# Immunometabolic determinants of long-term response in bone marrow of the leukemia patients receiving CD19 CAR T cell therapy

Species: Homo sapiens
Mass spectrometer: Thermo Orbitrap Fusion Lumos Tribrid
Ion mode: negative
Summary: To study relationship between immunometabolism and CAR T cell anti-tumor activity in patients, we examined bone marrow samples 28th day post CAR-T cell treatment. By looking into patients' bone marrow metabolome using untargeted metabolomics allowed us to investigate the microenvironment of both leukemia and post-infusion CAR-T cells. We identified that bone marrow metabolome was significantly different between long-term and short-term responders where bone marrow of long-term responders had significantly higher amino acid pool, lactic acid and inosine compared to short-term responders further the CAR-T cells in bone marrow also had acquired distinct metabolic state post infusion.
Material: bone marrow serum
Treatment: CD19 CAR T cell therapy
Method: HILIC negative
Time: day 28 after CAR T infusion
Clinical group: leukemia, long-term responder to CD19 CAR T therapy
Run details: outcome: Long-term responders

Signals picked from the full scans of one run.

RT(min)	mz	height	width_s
8.62	295.0523	2.0e5	5
8.62	227.1038	1.5e5	17
8.62	189.0048	1.2e5	4
8.62	382.9889	9.9e4	4
8.62	300.0056	8.7e4	4
8.63	473.1628	1.2e6	3
8.63	377.0857	7.7e5	3
8.63	308.0988	3.6e5	4
8.63	221.0666	3.3e5	4
8.63	188.0565	2.9e5	3
8.63	341.1090	2.4e5	3
8.63	404.1050	2.4e5	3
8.63	303.0699	1.0e5	3
8.63	344.0147	9.8e4	3
8.63	401.1304	8.7e4	3
8.65	167.9972	7.4e5	3
8.65	259.0128	1.4e5	3
8.65	189.9792	9.6e4	3
8.66	328.1240	9.7e5	3
8.66	516.2050	1.7e5	3
8.66	175.0724	1.5e5	3
8.66	387.0571	1.5e5	3
8.66	301.1130	1.2e5	4
8.66	410.1273	1.1e5	3
8.66	296.0517	8.9e4	3
8.66	525.2021	8.4e4	3
8.66	78.9590	8.3e4	3
8.67	349.1842	1.4e6	3
8.67	342.1396	4.0e5	4
8.67	411.1266	2.7e5	2
8.67	568.2445	2.0e5	3
8.67	232.0470	1.9e5	4
8.67	157.0618	1.4e5	3
8.67	175.0854	1.1e5	3
8.67	132.0796	8.4e4	3
8.67	210.0650	8.1e4	3
8.67	306.1420	7.7e4	3
8.68	348.0537	4.1e5	3
8.68	147.0299	2.5e5	5
8.68	453.1696	2.4e5	3
8.68	165.0405	1.9e5	16
8.68	162.0772	1.5e5	3
8.68	227.1150	1.4e5	3
8.68	259.0659	9.1e4	4
8.69	94.9806	3.2e5	32
8.69	338.0948	3.2e5	4
8.69	420.0981	1.0e5	4
8.69	325.1142	1.9e5	3
8.69	361.0909	1.0e5	3
8.71	401.1303	1.0e5	3
8.72	286.9119	3.2e5	7
8.72	256.9610	3.2e5	6
8.72	174.9541	2.2e5	8
8.72	245.1143	1.7e5	3
8.72	267.0963	1.1e5	2
8.72	262.9896	9.9e4	8
8.72	335.0751	9.5e4	3
8.73	232.9247	1.4e6	8
8.73	208.9346	6.2e5	8
8.73	154.9474	5.1e5	8
8.73	196.9943	5.0e5	8
8.73	254.9611	2.7e5	6
8.73	223.0200	2.2e5	9
8.73	232.9790	2.0e5	7
8.73	194.9059	1.4e5	11
8.73	358.9462	1.1e5	6
8.73	235.9536	9.7e4	11
8.74	234.9758	5.4e5	23
8.74	292.8915	3.6e5	7
8.74	115.0036	3.2e5	3
8.74	210.9314	2.8e5	8
8.74	96.9762	2.6e5	26
8.74	305.0232	2.0e5	8
8.74	310.9022	1.7e5	7
8.74	292.9459	1.5e5	7
8.74	288.9089	1.4e5	7
8.74	276.9429	1.2e5	8
8.74	286.9508	1.1e5	17
8.74	197.0067	9.8e4	3
8.74	336.9099	8.7e4	6
8.74	205.0829	8.5e4	3
8.74	336.9643	8.1e4	6
8.75	233.9242	2.1e5	8
8.75	173.9575	2.0e5	8
8.75	314.9282	1.9e5	6
8.75	250.9816	1.8e5	7
8.75	234.9212	1.8e5	8
8.75	309.1085	1.2e5	3
8.75	387.0265	9.2e4	6
8.75	146.9659	8.4e4	6
8.75	141.0233	7.8e4	26
8.76	194.9887	1.4e5	19
8.77	254.9816	6.4e5	3
8.77	382.1006	9.9e4	3
8.78	267.0721	1.6e5	3
8.78	141.0202	1.5e5	26
8.78	98.9719	1.4e5	18
8.78	328.0276	1.3e5	3
8.78	322.1134	1.2e5	4
8.78	239.0398	8.2e4	4
